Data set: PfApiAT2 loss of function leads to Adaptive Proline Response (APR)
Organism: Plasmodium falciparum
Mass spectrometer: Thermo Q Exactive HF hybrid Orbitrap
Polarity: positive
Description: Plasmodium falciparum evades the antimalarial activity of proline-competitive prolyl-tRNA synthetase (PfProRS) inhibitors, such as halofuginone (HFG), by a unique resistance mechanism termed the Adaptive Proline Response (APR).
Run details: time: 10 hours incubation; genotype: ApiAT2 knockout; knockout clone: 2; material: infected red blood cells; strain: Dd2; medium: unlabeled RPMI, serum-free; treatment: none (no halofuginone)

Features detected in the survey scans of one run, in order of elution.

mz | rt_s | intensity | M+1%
799.545 | 304 | 5.4e5 | -
173.021 | 304 | 5.0e5 | -
655.507 | 304 | 4.9e5 | 39
313.273 | 304 | 4.3e5 | -
493.292 | 304 | 3.7e5 | -
475.282 | 304 | 3.2e5 | -
790.558 | 304 | 2.5e6 | -
788.542 | 304 | 1.5e6 | 38
771.514 | 304 | 1.3e6 | -
629.549 | 304 | 9.5e5 | -
98.984 | 304 | 8.3e5 | -
629.490 | 304 | 7.7e5 | 37
786.526 | 304 | 5.5e5 | -
615.534 | 304 | 3.2e5 | 36
613.517 | 304 | 3.0e5 | 53
261.037 | 304 | 2.7e5 | -
597.487 | 304 | 2.7e6 | 40
773.531 | 304 | 1.3e6 | 46
765.546 | 304 | 6.9e5 | -
769.499 | 304 | 5.8e5 | 48
147.076 | 304 | 5.5e5 | -
549.488 | 305 | 2.3e6 | 38
621.487 | 305 | 3.5e5 | -
766.557 | 305 | 3.1e6 | 47
591.534 | 305 | 2.5e6 | 34
775.546 | 305 | 2.2e6 | 49
749.531 | 305 | 2.1e6 | 43
589.519 | 305 | 1.8e6 | 42
563.503 | 305 | 1.5e6 | 37
791.561 | 305 | 1.1e6 | -
747.516 | 305 | 9.3e5 | 50
493.388 | 305 | 7.9e5 | 34
379.296 | 305 | 7.8e5 | 26
772.518 | 305 | 6.4e5 | -
337.273 | 305 | 6.0e5 | 28
587.503 | 305 | 5.6e5 | 41
762.526 | 305 | 5.4e5 | -
630.553 | 305 | 5.0e5 | 27
449.148 | 305 | 4.8e5 | 21
571.471 | 305 | 3.9e5 | 34
495.405 | 305 | 3.8e5 | 36
647.390 | 305 | 3.4e5 | 43
794.588 | 305 | 1.8e6 | 41
764.542 | 305 | 1.4e6 | -
98.984 | 305 | 1.2e6 | -
467.372 | 305 | 7.7e5 | 36
711.200 | 305 | 4.3e5 | 48
745.501 | 305 | 3.8e5 | 45
466.175 | 305 | 3.5e5 | -
547.471 | 305 | 3.0e5 | 35
410.313 | 305 | 2.9e5 | -
669.179 | 306 | 1.9e6 | 47
214.085 | 306 | 4.7e5 | -
75.100 | 306 | 8.3e5 | -
652.152 | 306 | 5.7e5 | 58
268.104 | 306 | 1.7e6 | -
118.065 | 306 | 7.6e5 | -
396.323 | 307 | 1.1e6 | -
500.317 | 307 | 4.0e5 | -
615.184 | 307 | 3.5e5 | -
499.314 | 307 | 1.9e6 | 55
182.104 | 307 | 3.4e5 | -
725.241 | 307 | 3.7e5 | 45
695.215 | 307 | 3.6e5 | 38
425.269 | 308 | 6.0e5 | 58
98.512 | 308 | 4.6e5 | -
104.107 | 308 | 3.6e5 | -
674.134 | 308 | 3.2e5 | -
75.100 | 308 | 1.3e6 | -
118.065 | 308 | 7.8e5 | -
214.080 | 308 | 3.7e5 | -
124.087 | 308 | 2.1e6 | -
143.154 | 308 | 5.2e5 | 9
139.123 | 309 | 3.5e5 | 10
155.047 | 309 | 1.0e6 | -
483.376 | 309 | 7.2e5 | 51
130.159 | 309 | 5.7e5 | 12
103.131 | 309 | 3.5e5 | -
100.112 | 309 | 3.1e5 | -
167.154 | 309 | 4.2e5 | -
171.185 | 310 | 4.4e5 | -
124.087 | 311 | 2.3e6 | -
230.140 | 311 | 1.5e6 | -
123.081 | 311 | 3.0e5 | -
284.331 | 311 | 1.2e6 | 22
338.341 | 311 | 2.9e5 | -
653.141 | 311 | 2.8e5 | -
104.107 | 312 | 4.8e5 | -
469.360 | 312 | 3.8e5 | -
118.065 | 312 | 8.5e5 | -
595.371 | 313 | 1.9e6 | 74
172.956 | 314 | 6.4e5 | -
131.930 | 314 | 3.7e5 | -
182.985 | 314 | 1.3e6 | -
141.958 | 314 | 1.1e6 | -
98.512 | 314 | 4.6e5 | -
159.969 | 314 | 4.3e5 | -
125.071 | 314 | 2.7e5 | -
495.404 | 315 | 3.2e5 | 33
283.175 | 316 | 6.6e5 | 15
